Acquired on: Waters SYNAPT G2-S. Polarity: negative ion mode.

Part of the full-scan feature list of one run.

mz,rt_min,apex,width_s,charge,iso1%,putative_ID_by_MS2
341.894,0.99,1.5e3,15,-,-,
253.917,0.99,1.3e3,12,-,-,
228.939,0.99,1.1e3,16,-,-,
427.004,1.04,9.0e3,12,-,-,
354.928,1.04,2.1e3,16,-,-,
315.068,1.04,1.9e3,16,-,-,
151.026,1.04,1.8e3,16,-,-,
199.940,1.04,1.7e3,16,-,-,
464.956,1.04,1.6e3,12,-,-,
280.986,1.04,1.6e3,15,-,-,
213.000,1.04,1.2e3,16,-,-,
370.901,1.04,1.1e3,16,-,-,
194.048,1.04,1.0e3,20,-,-,
289.934,1.04,9.8e2,12,-,-,
189.989,1.04,9.3e2,12,-,-,
128.035,1.10,4.1e3,15,-,-,
387.013,1.10,3.0e3,12,-,-,
408.993,1.10,1.3e3,23,-,-,
160.061,1.10,1.2e3,15,-,-,
248.966,1.10,9.6e2,12,-,-,
222.990,1.18,6.8e4,16,-,-,
189.040,1.18,1.2e4,13,-,-,
285.059,1.18,6.2e3,16,-,-,
302.049,1.18,3.5e3,16,-,-,
240.049,1.18,3.4e3,13,-,-,
342.939,1.18,3.3e3,8,-,-,
249.005,1.18,2.9e3,16,-,-,
342.040,1.18,2.8e3,16,-,-,
359.094,1.18,1.3e3,12,-,-,
442.000,1.18,8.5e2,16,-,-,
260.021,1.24,5.1e4,16,-,-,
227.996,1.24,3.6e4,16,1,10,C8H6NO5S-
282.002,1.24,1.5e4,16,-,-,
263.021,1.24,4.6e3,16,-,-,
365.131,1.24,3.5e3,25,1,13,
117.019,1.24,3.4e3,20,-,-,
220.974,1.24,3.3e3,16,-,-,
148.040,1.24,2.0e3,20,-,-,
418.104,1.24,1.7e3,12,-,-,
192.980,1.32,1.4e4,16,1,5,
176.980,1.32,3.0e3,16,-,-,
197.067,1.32,2.5e3,21,-,-,
220.991,1.32,1.3e3,16,-,-,
186.929,1.32,9.5e2,40,-,-,
258.042,1.38,2.0e5,16,1,9,
178.086,1.38,1.0e4,16,-,-,
188.985,1.38,7.3e3,16,-,-,
216.032,1.38,1.7e3,16,-,-,
329.047,1.38,1.7e3,25,-,-,
377.989,1.38,1.7e3,16,-,-,
289.054,1.38,1.3e3,16,-,-,
188.001,1.46,3.4e4,15,1,6,C6H6NO4S-
324.068,1.46,1.5e4,15,-,-,
232.027,1.46,1.2e4,15,1,10,
147.066,1.46,5.5e3,15,-,-,
133.050,1.46,1.8e3,15,-,-,
168.029,1.46,1.5e3,15,-,-,
280.025,1.46,1.3e3,15,-,-,
234.000,1.46,1.2e3,25,-,-,
215.052,1.46,1.2e3,15,-,-,
129.056,1.46,1.1e3,15,-,-,
208.968,1.46,1.0e3,32,-,-,
346.050,1.46,9.7e2,15,-,-,
146.025,1.46,9.1e2,15,-,-,
182.045,1.51,4.5e4,16,1,8,
138.056,1.51,2.7e4,16,1,8,
180.052,1.51,9.1e3,12,-,-,
144.066,1.51,4.3e3,16,-,-,
108.045,1.51,3.1e3,20,-,-,
254.956,1.51,1.6e3,12,-,-,
103.040,1.51,1.2e3,16,-,-,
212.053,1.51,9.8e2,16,-,-,
319.064,1.57,3.2e4,15,-,-,
215.102,1.57,1.0e4,15,1,12,
204.980,1.57,9.2e3,12,1,8,
341.045,1.57,5.0e3,15,-,-,
173.092,1.57,1.4e3,20,-,-,
439.010,1.57,1.1e3,20,-,-,
311.035,1.57,1.1e3,15,-,-,
112.986,1.57,9.4e2,32,-,-,
181.036,1.65,1.8e4,16,-,-,C6H5N4O3-
234.990,1.65,5.7e3,16,-,-,
219.076,1.65,3.7e3,20,-,-,
143.035,1.65,1.3e3,20,-,-,
218.995,1.71,6.7e4,21,1,8,
382.095,1.71,2.7e3,21,1,20,
317.047,1.71,2.2e3,16,-,-,
139.040,1.71,1.9e3,33,-,-,
138.031,1.71,1.4e3,20,-,-,
203.996,1.71,1.4e3,13,-,-,
216.032,1.71,1.2e3,13,-,-,
339.029,1.71,1.1e3,16,-,-,
276.053,1.71,9.2e2,16,-,-,
165.041,1.79,4.0e4,12,-,-,
197.044,1.79,1.0e4,25,-,-,
310.112,1.79,9.7e3,17,-,-,
147.066,1.79,8.8e3,17,-,-,
264.051,1.79,5.0e3,17,-,-,
144.030,1.79,4.1e3,25,-,-,
263.021,1.79,3.7e3,17,-,-,
